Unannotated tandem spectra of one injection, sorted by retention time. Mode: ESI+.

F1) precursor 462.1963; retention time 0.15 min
|m/z|Int.|
|-----|-----|
|99.0456|22|
|111.0444|19|
|129.0566|8|
|155.0702|100|
|156.0758|10|
|173.0834|14|
|215.0914|24|
|243.1260|12|
|431.1905|53|
|432.1931|16|

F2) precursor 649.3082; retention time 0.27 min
|m/z|Int.|
|-----|-----|
|85.0290|100|
|97.0288|28|
|109.0299|10|
|127.0391|44|
|145.0496|76|
|155.0701|62|
|163.0625|24|
|173.0834|18|
|217.1102|26|
|325.1187|13|

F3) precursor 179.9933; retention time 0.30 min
|m/z|Int.|
|-----|-----|
|95.0617|19|
|119.0507|26|
|123.0458|27|
|136.0756|82|
|137.0839|100|
|147.0460|19|
|156.9769|31|
|165.0544|30|
|174.9854|29|
|179.9911|51|

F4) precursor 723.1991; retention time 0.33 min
|m/z|Int.|
|-----|-----|
|112.8960|11|
|114.8945|5|
|156.8853|12|
|196.8779|7|
|201.9340|8|
|212.8517|23|
|217.9381|11|
|381.0792|100|
|382.0827|13|
|383.0777|7|

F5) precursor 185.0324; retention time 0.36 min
|m/z|Int.|
|-----|-----|
|86.0970|100|
|87.1002|12|
|98.9846|9|
|113.9640|9|
|124.9375|21|
|124.9999|76|
|154.0349|8|
|156.9748|9|
|157.0971|12|
|174.9853|7|

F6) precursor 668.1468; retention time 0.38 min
|m/z|Int.|
|-----|-----|
|85.0289|19|
|97.0289|12|
|112.0521|17|
|145.0495|19|
|166.0975|10|
|527.1581|44|
|528.1609|9|
|543.1317|100|
|544.1351|20|
|545.1306|8|

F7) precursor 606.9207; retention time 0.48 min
|m/z|Int.|
|-----|-----|
|97.0300|6|
|136.0618|100|
|137.0662|8|
|138.0550|5|
|152.0588|7|
|164.0589|12|
|330.8466|7|
|464.8932|7|
|475.8855|5|
|560.9151|15|

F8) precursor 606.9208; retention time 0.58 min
|m/z|Int.|
|-----|-----|
|97.0299|5|
|136.0618|100|
|137.0669|6|
|138.0566|5|
|164.0565|13|
|330.8460|8|
|407.8551|5|
|464.9023|6|
|560.9152|13|
|578.9340|5|

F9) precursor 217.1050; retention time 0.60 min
|m/z|Int.|
|-----|-----|
|83.0497|2|
|85.0289|1|
|101.0600|2|
|111.0443|7|
|129.0547|3|
|155.0702|13|
|172.9525|2|
|173.0808|10|
|200.0430|1|
|217.1047|100|

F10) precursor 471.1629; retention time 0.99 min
|m/z|Int.|
|-----|-----|
|86.0979|1|
|94.9753|1|
|127.1617|1|
|198.1261|1|
|311.2189|1|
|471.1629|100|

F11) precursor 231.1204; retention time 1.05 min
|m/z|Int.|
|-----|-----|
|84.9612|1|
|85.0290|2|
|86.0978|1|
|171.0652|3|
|200.0466|1|
|208.9589|1|
|214.0615|1|
|231.1203|100|

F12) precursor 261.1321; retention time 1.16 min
|m/z|Int.|
|-----|-----|
|83.0506|13|
|86.0969|13|
|111.0457|17|
|114.0917|56|
|129.0562|11|
|155.0703|100|
|158.1177|24|
|173.0809|32|
|217.0292|12|
|261.1313|69|

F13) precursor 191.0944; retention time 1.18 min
|m/z|Int.|
|-----|-----|
|83.0498|20|
|101.0601|50|
|111.0443|42|
|116.9664|29|
|129.0547|37|
|139.9822|47|
|149.0710|24|
|155.0703|42|
|167.9770|56|
|173.0809|100|

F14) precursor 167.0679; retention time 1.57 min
|m/z|Int.|
|-----|-----|
|84.9602|79|
|102.9707|22|
|116.9664|52|
|120.9811|15|
|123.0918|11|
|126.0914|100|
|139.9821|39|
|144.9630|9|
|149.0730|13|
|167.0699|17|

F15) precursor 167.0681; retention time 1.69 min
|m/z|Int.|
|-----|-----|
|84.9603|68|
|102.9707|19|
|116.9664|44|
|120.9811|12|
|123.0933|11|
|126.0915|100|
|139.9821|29|
|144.9610|8|
|149.0730|17|
|167.0699|17|

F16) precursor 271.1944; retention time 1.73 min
|m/z|Int.|
|-----|-----|
|89.0602|65|
|90.0636|8|
|103.0757|100|
|104.0790|14|
|123.0919|9|
|133.0860|44|
|147.1015|26|
|177.1120|9|
|253.1644|60|
|254.1678|18|

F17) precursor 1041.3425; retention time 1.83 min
|m/z|Int.|
|-----|-----|
|279.0813|30|
|295.0460|28|
|313.0571|49|
|335.0387|71|
|423.0924|38|
|463.0864|91|
|551.1388|68|
|573.1210|100|
|701.1678|95|
|702.1719|34|

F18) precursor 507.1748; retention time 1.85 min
|m/z|Int.|
|-----|-----|
|163.0277|19|
|181.0382|4|
|273.0643|100|
|274.0676|13|
|291.0749|37|
|292.0782|5|

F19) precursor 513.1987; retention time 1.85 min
|m/z|Int.|
|-----|-----|
|151.0341|18|
|173.0185|6|
|173.0808|6|
|253.0548|5|
|257.0498|24|
|257.0986|12|
|259.0750|9|
|279.0812|100|
|280.0847|13|
|385.0970|6|

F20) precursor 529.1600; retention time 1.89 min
|m/z|Int.|
|-----|-----|
|136.0637|8|
|185.0125|9|
|186.9946|9|
|293.0340|6|
|294.0410|5|
|295.0555|100|
|296.0601|11|
|297.0359|48|
|313.0573|48|
|529.1561|29|

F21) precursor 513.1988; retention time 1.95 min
|m/z|Int.|
|-----|-----|
|151.0341|20|
|173.0185|6|
|173.0808|4|
|253.0547|4|
|257.0499|20|
|257.0988|12|
|259.0752|8|
|279.0812|100|
|280.0846|13|
|385.0969|5|

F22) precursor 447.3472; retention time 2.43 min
|m/z|Int.|
|-----|-----|
|89.0602|18|
|103.0758|33|
|133.0860|18|
|147.1035|11|
|149.0729|10|
|151.0883|11|
|155.0723|15|
|301.0594|100|
|302.0676|10|
|319.0697|39|

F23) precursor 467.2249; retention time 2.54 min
|m/z|Int.|
|-----|-----|
|467.2252|100|

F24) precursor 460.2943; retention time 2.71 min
|m/z|Int.|
|-----|-----|
|89.0602|9|
|95.0163|8|
|103.0757|100|
|123.0919|25|
|135.0471|11|
|147.0471|23|
|147.1016|31|
|179.0759|11|
|191.0732|16|
|235.1036|10|

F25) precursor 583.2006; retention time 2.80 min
|m/z|Int.|
|-----|-----|
|303.0949|100|
|304.0982|17|

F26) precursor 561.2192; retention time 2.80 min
|m/z|Int.|
|-----|-----|
|89.0602|27|
|107.0706|48|
|175.0502|8|
|193.0971|21|
|219.0763|100|
|220.0796|13|
|237.0868|56|
|238.0901|8|
|281.1129|43|
|282.1161|8|

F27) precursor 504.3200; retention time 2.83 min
|m/z|Int.|
|-----|-----|
|89.0612|16|
|95.0166|8|
|103.0758|100|
|123.0920|11|
|133.0861|9|
|147.0471|27|
|147.1016|35|
|191.0735|13|
|235.0994|11|
|365.0735|8|

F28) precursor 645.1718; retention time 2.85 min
|m/z|Int.|
|-----|-----|
|119.0018|8|
|145.0170|7|
|163.0277|66|
|181.0383|18|
|191.0227|98|
|192.0261|6|
|209.0332|18|
|365.0655|100|
|366.0688|19|
|383.0760|20|

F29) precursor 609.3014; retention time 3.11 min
|m/z|Int.|
|-----|-----|
|89.0612|1|
|95.0164|2|
|103.0757|13|
|104.0802|1|
|147.0470|5|
|147.1016|3|
|165.0599|1|
|191.0762|2|
|463.2620|1|
|609.3091|100|

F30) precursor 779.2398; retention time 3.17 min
|m/z|Int.|
|-----|-----|
|179.0000|14|
|271.0260|13|
|288.0286|33|
|289.0363|100|
|290.0392|14|
|291.0378|4|
|306.0392|7|
|307.0446|4|
|417.0838|45|
|418.0869|9|

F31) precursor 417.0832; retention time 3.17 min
|m/z|Int.|
|-----|-----|
|116.9634|4|
|123.0917|4|
|179.0000|35|
|271.0260|19|
|288.0286|16|
|289.0364|100|
|290.0393|16|
|291.0375|8|
|306.0394|4|
|417.0841|10|

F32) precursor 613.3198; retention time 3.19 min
|m/z|Int.|
|-----|-----|
|84.0821|1|
|129.1034|1|
|155.0719|1|
|217.1090|1|
|613.3193|100|

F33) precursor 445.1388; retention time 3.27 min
|m/z|Int.|
|-----|-----|
|89.0602|6|
|103.0757|9|
|123.0918|11|
|149.0710|10|
|163.0277|28|
|181.0383|8|
|273.0643|100|
|274.0677|12|
|291.0749|39|
|445.1390|62|

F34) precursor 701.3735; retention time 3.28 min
|m/z|Int.|
|-----|-----|
|701.3717|100|

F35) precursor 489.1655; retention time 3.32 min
|m/z|Int.|
|-----|-----|
|145.0169|7|
|163.0276|28|
|251.0799|100|
|252.0832|10|
|255.0535|9|
|273.0641|39|
|291.0747|9|
|361.1166|35|
|362.1198|6|
|489.1650|89|

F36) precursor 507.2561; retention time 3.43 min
|m/z|Int.|
|-----|-----|
|506.2545|1|
|507.1855|4|
|507.2565|100|

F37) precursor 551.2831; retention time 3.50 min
|m/z|Int.|
|-----|-----|
|273.0645|2|
|551.2828|100|

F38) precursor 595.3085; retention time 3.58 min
|m/z|Int.|
|-----|-----|
|594.3095|1|
|595.3088|100|

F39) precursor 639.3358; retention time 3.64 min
|m/z|Int.|
|-----|-----|
|331.1324|1|
|639.3349|100|

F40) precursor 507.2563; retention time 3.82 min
|m/z|Int.|
|-----|-----|
|507.2564|100|

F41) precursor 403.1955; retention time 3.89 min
|m/z|Int.|
|-----|-----|
|83.0497|9|
|89.0602|8|
|103.0758|5|
|111.0444|16|
|127.0755|6|
|129.0548|8|
|155.0703|100|
|156.0736|10|
|187.0965|20|
|403.2004|11|

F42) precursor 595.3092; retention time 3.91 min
|m/z|Int.|
|-----|-----|
|595.3091|100|

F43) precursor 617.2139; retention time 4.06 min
|m/z|Int.|
|-----|-----|
|103.0757|12|
|163.0276|22|
|251.0799|100|
|252.0833|10|
|273.0642|60|
|291.0748|18|
|361.1166|34|
|489.1640|47|
|490.1674|13|
|617.2115|92|

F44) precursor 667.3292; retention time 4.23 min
|m/z|Int.|
|-----|-----|
|111.0443|19|
|155.0702|100|
|156.0736|9|
|173.0808|52|
|217.1069|54|
|218.1104|7|
|261.1331|10|
|389.1801|12|
|433.2066|29|
|649.3062|9|

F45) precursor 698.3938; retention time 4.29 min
|m/z|Int.|
|-----|-----|
|89.0602|22|
|111.0443|18|
|133.0860|9|
|155.0702|100|
|156.0736|18|
|173.0808|36|
|217.1069|27|
|261.1329|11|
|389.1801|9|
|698.3952|10|

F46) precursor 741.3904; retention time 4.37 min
|m/z|Int.|
|-----|-----|
|89.0602|25|
|111.0443|20|
|133.0860|10|
|137.0597|8|
|155.0702|100|
|156.0736|9|
|173.0808|35|
|217.1069|24|
|261.1330|10|
|389.1801|9|

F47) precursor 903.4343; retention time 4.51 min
|m/z|Int.|
|-----|-----|
|111.0443|18|
|149.0709|15|
|155.0702|100|
|173.0808|31|
|193.0971|23|
|217.1069|35|
|259.1075|32|
|261.1332|10|
|365.1705|18|
|433.2065|19|

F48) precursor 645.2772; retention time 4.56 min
|m/z|Int.|
|-----|-----|
|111.0443|26|
|149.0709|60|
|155.0702|100|
|173.0809|28|
|193.0971|47|
|217.1070|51|
|219.0763|76|
|259.1075|23|
|281.1130|18|
|365.1704|46|

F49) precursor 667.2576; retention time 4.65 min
|m/z|Int.|
|-----|-----|
|103.0757|4|
|111.0443|4|
|155.0701|23|
|173.0808|9|
|217.1068|11|
|219.0762|12|
|225.0427|4|
|389.1801|5|
|433.2066|3|
|667.2581|100|

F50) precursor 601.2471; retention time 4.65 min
|m/z|Int.|
|-----|-----|
|111.0443|18|
|149.0709|33|
|155.0702|100|
|173.0810|31|
|175.0864|14|
|193.0970|53|
|217.1069|26|
|219.0762|89|
|261.1329|20|
|321.1442|15|

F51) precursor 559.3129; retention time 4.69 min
|m/z|Int.|
|-----|-----|
|83.0861|7|
|123.0918|15|
|149.0709|18|
|155.0702|8|
|167.0815|100|
|168.0851|9|
|315.1449|6|
|359.1347|41|
|360.1376|9|
|441.2129|8|

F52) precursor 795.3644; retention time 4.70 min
|m/z|Int.|
|-----|-----|
|111.0443|19|
|129.0547|5|
|155.0702|100|
|156.0736|8|
|173.0808|60|
|174.0841|6|
|217.1069|45|
|389.1801|15|
|433.2066|22|
|434.2103|5|

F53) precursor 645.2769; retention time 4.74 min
|m/z|Int.|
|-----|-----|
|107.0705|26|
|111.0443|34|
|149.0709|77|
|155.0701|100|
|173.0808|45|
|193.0970|55|
|217.1069|92|
|219.0762|96|
|259.1074|45|
|365.1703|52|

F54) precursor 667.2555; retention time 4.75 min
|m/z|Int.|
|-----|-----|
|111.0443|3|
|155.0701|17|
|173.0808|8|
|217.1069|9|
|261.1330|2|
|389.1805|2|
|433.2062|4|
|493.2150|3|
|519.1951|2|
|667.2582|100|

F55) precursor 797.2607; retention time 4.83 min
|m/z|Int.|
|-----|-----|
|155.0702|11|
|163.0277|8|
|251.0800|79|
|252.0835|7|
|273.0642|19|
|317.0904|6|
|361.1168|100|
|362.1201|17|
|471.1538|24|
|472.1574|7|

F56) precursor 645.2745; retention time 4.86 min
|m/z|Int.|
|-----|-----|
|111.0443|5|
|155.0702|36|
|173.0809|5|
|217.1070|6|
|219.0763|5|
|251.0800|12|
|273.0642|7|
|322.1166|10|
|344.1302|100|
|345.1326|5|

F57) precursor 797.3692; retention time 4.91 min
|m/z|Int.|
|-----|-----|
|111.0443|21|
|149.0708|8|
|155.0701|100|
|156.0734|8|
|173.0807|26|
|193.0970|14|
|217.1068|22|
|231.1125|14|
|259.1074|44|
|303.1335|12|

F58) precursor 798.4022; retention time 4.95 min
|m/z|Int.|
|-----|-----|
|83.0497|7|
|111.0443|18|
|155.0701|100|
|156.0735|11|
|173.0807|33|
|217.1068|27|
|259.1073|14|
|261.1333|7|
|433.2064|7|
|781.3839|10|

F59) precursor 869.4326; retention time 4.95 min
|m/z|Int.|
|-----|-----|
|83.0497|8|
|89.0602|13|
|111.0443|18|
|133.0859|6|
|155.0701|100|
|156.0735|9|
|173.0808|35|
|217.1068|27|
|261.1330|9|
|433.2065|6|

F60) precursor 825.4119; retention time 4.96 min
|m/z|Int.|
|-----|-----|
|83.0497|7|
|89.0602|10|
|111.0443|17|
|155.0702|100|
|156.0735|9|
|173.0808|35|
|217.1069|29|
|261.1330|8|
|389.1802|7|
|433.2066|6|

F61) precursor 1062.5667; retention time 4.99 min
|m/z|Int.|
|-----|-----|
|89.0602|20|
|111.0443|16|
|133.0859|10|
|137.0597|8|
|155.0702|100|
|156.0736|8|
|173.0808|37|
|199.0964|7|
|217.1069|27|
|261.1331|12|

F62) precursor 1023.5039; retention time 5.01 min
|m/z|Int.|
|-----|-----|
|111.0446|2|
|155.0700|9|
|156.0757|2|
|173.0812|2|
|217.1108|1|
|374.1378|2|
|375.1327|3|
|376.1337|4|
|377.0958|1|
|1023.4973|100|

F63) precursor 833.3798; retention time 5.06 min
|m/z|Int.|
|-----|-----|
|83.0497|10|
|111.0443|44|
|129.0547|17|
|155.0702|100|
|156.0735|8|
|173.0808|42|
|217.1069|33|
|229.1068|12|
|433.2064|9|
|833.3769|30|

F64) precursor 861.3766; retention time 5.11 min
|m/z|Int.|
|-----|-----|
|111.0443|22|
|149.0709|35|
|155.0701|100|
|173.0808|25|
|193.0970|30|
|217.1068|32|
|219.0762|43|
|259.1075|29|
|365.1702|28|
|433.2065|12|

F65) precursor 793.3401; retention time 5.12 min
|m/z|Int.|
|-----|-----|
|123.0919|52|
|149.0709|100|
|155.0702|58|
|173.0808|24|
|193.0970|30|
|217.1070|37|
|219.0762|38|
|259.1075|34|
|297.1344|24|
|365.1705|32|

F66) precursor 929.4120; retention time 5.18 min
|m/z|Int.|
|-----|-----|
|83.0497|7|
|111.0443|19|
|155.0702|100|
|156.0735|8|
|173.0808|30|
|217.1069|38|
|219.0763|44|
|261.1329|8|
|389.1805|6|
|433.2067|16|

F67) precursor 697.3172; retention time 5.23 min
|m/z|Int.|
|-----|-----|
|111.0444|32|
|129.0547|15|
|155.0702|100|
|156.0736|10|
|173.0809|62|
|217.1070|59|
|219.0764|49|
|247.1078|14|
|417.2115|22|
|433.2071|10|

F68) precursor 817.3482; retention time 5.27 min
|m/z|Int.|
|-----|-----|
|111.0443|17|
|149.0709|27|
|155.0702|100|
|173.0808|29|
|193.0971|36|
|217.1070|31|
|219.0762|54|
|259.1074|21|
|365.1699|15|
|389.1803|14|

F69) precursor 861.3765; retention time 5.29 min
|m/z|Int.|
|-----|-----|
|111.0443|22|
|149.0710|41|
|155.0702|100|
|173.0809|33|
|193.0971|33|
|217.1069|43|
|219.0764|45|
|259.1076|41|
|365.1703|31|
|433.2066|19|

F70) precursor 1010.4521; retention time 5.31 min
|m/z|Int.|
|-----|-----|
|111.0446|18|
|123.0920|21|
|149.0711|36|
|155.0702|100|
|173.0833|35|
|217.1068|63|
|219.0762|97|
|259.1076|20|
|281.1135|30|
|433.2075|18|

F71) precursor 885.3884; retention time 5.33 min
|m/z|Int.|
|-----|-----|
|111.0443|16|
|155.0702|100|
|156.0735|8|
|173.0809|36|
|217.1069|37|
|219.0763|46|
|261.1331|11|
|389.1803|13|
|433.2067|12|
|435.1755|7|

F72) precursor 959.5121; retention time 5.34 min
|m/z|Int.|
|-----|-----|
|111.0443|25|
|123.0806|31|
|149.0709|20|
|155.0702|100|
|173.0808|56|
|217.1069|37|
|271.1439|16|
|327.2064|14|
|633.3113|40|
|634.3146|12|

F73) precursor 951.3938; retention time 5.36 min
|m/z|Int.|
|-----|-----|
|155.0702|2|
|173.0833|1|
|217.1107|1|
|219.0762|1|
|318.3051|1|
|759.3538|1|
|777.3688|1|
|907.4050|2|
|908.4098|1|
|951.3935|100|

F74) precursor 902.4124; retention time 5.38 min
|m/z|Int.|
|-----|-----|
|111.0443|16|
|155.0702|100|
|156.0736|9|
|173.0808|34|
|217.1069|37|
|219.0763|47|
|261.1330|10|
|389.1802|13|
|433.2065|14|
|885.3857|8|

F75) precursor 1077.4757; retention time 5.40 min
|m/z|Int.|
|-----|-----|
|111.0443|22|
|149.0709|29|
|155.0701|100|
|173.0808|28|
|193.0970|26|
|217.1069|32|
|219.0762|35|
|259.1074|31|
|365.1702|16|
|433.2065|10|

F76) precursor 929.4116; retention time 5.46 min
|m/z|Int.|
|-----|-----|
|83.0497|6|
|111.0443|19|
|155.0702|100|
|156.0736|9|
|173.0808|29|
|217.1069|36|
|219.0763|41|
|261.1330|8|
|281.1129|6|
|433.2066|15|

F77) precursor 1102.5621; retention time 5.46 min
|m/z|Int.|
|-----|-----|
|83.0497|7|
|89.0602|8|
|111.0443|17|
|129.0547|6|
|137.0596|6|
|155.0702|100|
|156.0736|8|
|173.0808|32|
|217.1069|24|
|261.1330|7|

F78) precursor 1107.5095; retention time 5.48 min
|m/z|Int.|
|-----|-----|
|111.0454|1|
|155.0703|7|
|156.0748|1|
|173.0827|2|
|174.0849|1|
|200.2401|4|
|217.1087|1|
|242.2839|5|
|1107.5187|100|

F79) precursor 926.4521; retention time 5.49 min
|m/z|Int.|
|-----|-----|
|83.0497|6|
|111.0443|14|
|155.0702|100|
|156.0735|9|
|173.0808|25|
|217.1069|25|
|261.1330|5|
|389.1805|5|
|433.2063|7|
|909.4317|7|

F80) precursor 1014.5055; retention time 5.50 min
|m/z|Int.|
|-----|-----|
|83.0497|7|
|89.0602|5|
|111.0443|17|
|129.0548|5|
|155.0702|100|
|156.0735|7|
|173.0808|32|
|217.1069|24|
|389.1801|7|
|433.2068|6|

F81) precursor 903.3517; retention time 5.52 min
|m/z|Int.|
|-----|-----|
|111.0458|3|
|129.0922|1|
|155.0703|11|
|173.0811|4|
|217.1079|4|
|219.0785|1|
|251.0799|5|
|273.0695|3|
|361.1230|3|
|903.3613|100|

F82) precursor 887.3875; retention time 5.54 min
|m/z|Int.|
|-----|-----|
|155.0720|1|
|887.3878|100|

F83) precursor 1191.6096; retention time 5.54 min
|m/z|Int.|
|-----|-----|
|111.0443|13|
|123.0806|24|
|149.0710|11|
|155.0702|100|
|156.0736|8|
|173.0808|22|
|217.1070|24|
|271.1438|12|
|865.4058|16|
|866.4096|8|

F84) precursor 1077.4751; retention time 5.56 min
|m/z|Int.|
|-----|-----|
|111.0443|22|
|149.0709|30|
|155.0702|100|
|173.0808|24|
|193.0971|25|
|217.1069|29|
|219.0763|33|
|259.1075|29|
|365.1703|18|
|433.2065|9|

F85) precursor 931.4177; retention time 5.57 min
|m/z|Int.|
|-----|-----|
|89.0608|2|
|111.0443|5|
|123.0820|2|
|149.0730|2|
|155.0703|27|
|156.0736|4|
|173.0809|8|
|217.1066|6|
|219.0764|5|
|931.4139|100|

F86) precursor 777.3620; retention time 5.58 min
|m/z|Int.|
|-----|-----|
|83.0497|8|
|111.0443|19|
|129.0547|7|
|149.0710|7|
|155.0702|100|
|156.0735|9|
|173.0808|41|
|217.1069|28|
|389.1805|12|
|433.2067|7|

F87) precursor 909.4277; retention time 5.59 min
|m/z|Int.|
|-----|-----|
|83.0497|6|
|111.0443|17|
|129.0548|5|
|155.0702|100|
|156.0736|8|
|173.0808|25|
|217.1069|24|
|261.1332|5|
|389.1806|6|
|433.2068|8|

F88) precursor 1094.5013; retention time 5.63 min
|m/z|Int.|
|-----|-----|
|111.0444|22|
|149.0710|31|
|155.0703|100|
|173.0810|27|
|193.0972|25|
|217.1069|36|
|219.0764|36|
|259.1076|36|
|365.1706|19|
|433.2067|12|

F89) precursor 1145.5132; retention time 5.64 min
|m/z|Int.|
|-----|-----|
|83.0497|7|
|111.0443|17|
|129.0547|6|
|155.0702|100|
|156.0735|8|
|173.0808|26|
|217.1069|29|
|219.0762|34|
|261.1329|6|
|433.2065|11|

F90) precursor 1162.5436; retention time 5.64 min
|m/z|Int.|
|-----|-----|
|111.0443|17|
|155.0702|100|
|156.0736|8|
|173.0808|26|
|217.1069|34|
|219.0763|37|
|261.1330|8|
|389.1802|6|
|433.2066|14|
|649.3067|7|

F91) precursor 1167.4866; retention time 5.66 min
|m/z|Int.|
|-----|-----|
|111.0454|2|
|129.0554|2|
|155.0721|13|
|173.0826|2|
|219.0797|3|
|251.0823|1|
|337.2762|2|
|561.7773|1|
|777.1157|1|
|1167.4930|100|

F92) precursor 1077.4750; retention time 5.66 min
|m/z|Int.|
|-----|-----|
|111.0443|22|
|149.0709|30|
|155.0701|100|
|173.0808|28|
|193.0970|24|
|217.1069|33|
|219.0762|33|
|259.1075|35|
|365.1702|20|
|433.2064|12|

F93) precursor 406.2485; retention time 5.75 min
|m/z|Int.|
|-----|-----|
|111.0443|8|
|129.0911|52|
|155.0702|100|
|156.0736|10|
|173.0808|11|
|217.1069|12|
|345.1904|44|
|346.1937|12|
|389.1803|25|
|390.1842|6|

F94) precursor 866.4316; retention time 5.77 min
|m/z|Int.|
|-----|-----|
|83.0496|7|
|111.0443|21|
|129.0546|8|
|155.0701|100|
|156.0735|10|
|173.0807|39|
|217.1068|26|
|389.1801|7|
|849.4106|9|
|850.4134|5|

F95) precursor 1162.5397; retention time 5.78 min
|m/z|Int.|
|-----|-----|
|83.0497|6|
|111.0443|17|
|155.0701|100|
|156.0735|8|
|173.0808|27|
|217.1069|32|
|219.0762|39|
|261.1329|8|
|325.1390|6|
|433.2065|13|

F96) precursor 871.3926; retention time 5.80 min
|m/z|Int.|
|-----|-----|
|111.0444|1|
|155.0700|3|
|173.0809|1|
|217.1076|1|
|871.3924|100|

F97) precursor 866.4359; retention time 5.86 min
|m/z|Int.|
|-----|-----|
|83.0497|7|
|111.0443|21|
|129.0547|7|
|155.0702|100|
|156.0736|10|
|173.0808|41|
|217.1069|31|
|389.1801|10|
|849.4111|15|
|850.4136|8|

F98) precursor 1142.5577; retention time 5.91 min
|m/z|Int.|
|-----|-----|
|83.0497|7|
|111.0443|16|
|127.0754|5|
|129.0547|5|
|155.0701|100|
|156.0735|9|
|173.0807|25|
|217.1068|23|
|389.1802|5|
|433.2066|6|

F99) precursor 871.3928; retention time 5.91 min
|m/z|Int.|
|-----|-----|
|89.0602|5|
|103.0757|21|
|111.0457|10|
|149.0729|6|
|155.0702|50|
|173.0832|15|
|193.1004|5|
|217.1068|13|
|219.0759|5|
|871.3923|100|

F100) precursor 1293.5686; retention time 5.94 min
|m/z|Int.|
|-----|-----|
|111.0443|21|
|149.0708|25|
|155.0701|100|
|173.0808|25|
|193.0970|21|
|217.1069|31|
|219.0762|29|
|259.1074|31|
|365.1703|17|
|433.2063|8|

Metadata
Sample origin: Homo sapiens
Instrument: Q Exactive
Preparation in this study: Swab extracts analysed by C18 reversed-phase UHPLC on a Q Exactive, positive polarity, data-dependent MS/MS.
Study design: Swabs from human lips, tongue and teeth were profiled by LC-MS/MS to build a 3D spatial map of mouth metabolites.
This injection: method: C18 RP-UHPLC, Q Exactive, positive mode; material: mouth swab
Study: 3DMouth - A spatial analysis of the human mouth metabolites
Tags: Human, Swab, Mouth, Teeth
